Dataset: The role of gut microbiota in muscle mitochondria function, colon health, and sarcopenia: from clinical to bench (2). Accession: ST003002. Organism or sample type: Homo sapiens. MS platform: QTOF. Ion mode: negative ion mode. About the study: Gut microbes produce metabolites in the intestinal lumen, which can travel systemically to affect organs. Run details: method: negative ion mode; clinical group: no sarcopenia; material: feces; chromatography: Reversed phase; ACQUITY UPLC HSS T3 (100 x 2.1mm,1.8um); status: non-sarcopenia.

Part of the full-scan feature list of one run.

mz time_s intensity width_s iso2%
400.069 321 6.0e2 2 -
105.071 321 5.7e2 3 -
312.998 321 5.6e2 3 -
285.035 321 5.3e2 2 -
291.936 321 4.8e2 4 -
158.847 321 3.8e2 31 -
110.984 321 3.3e2 7 -
657.347 321 6.6e2 2 -
209.016 321 4.9e2 3 -
285.979 321 3.8e2 2 -
369.912 321 3.4e2 3 -
271.061 322 4.6e2 3 -
283.005 322 4.5e2 3 -
673.340 322 3.6e2 2 -
547.327 322 1.1e3 4 -
437.123 322 4.4e2 2 -
210.949 322 4.1e2 40 -
268.953 322 3.7e2 14 -
584.304 322 3.5e2 2 -
381.227 323 3.8e2 2 -
587.287 323 3.2e2 2 -
299.979 323 3.1e2 6 -
430.225 323 3.1e2 2 -
213.112 323 2.9e2 4 -
607.311 323 6.6e2 4 -
610.323 324 3.6e2 4 -
343.212 324 7.7e2 4 -
347.243 324 4.9e2 2 -
166.865 324 3.9e2 29 -
605.295 324 3.6e2 3 -
251.092 325 5.2e2 3 -
201.834 325 9.1e2 55 -
407.280 325 5.1e2 3 -
581.279 325 3.8e2 7 -
194.956 325 3.5e2 10 -
127.871 325 2.8e2 5 -
223.840 326 6.9e2 59 -
125.874 326 4.6e2 26 -
567.298 326 3.7e2 5 -
445.224 326 3.0e2 2 -
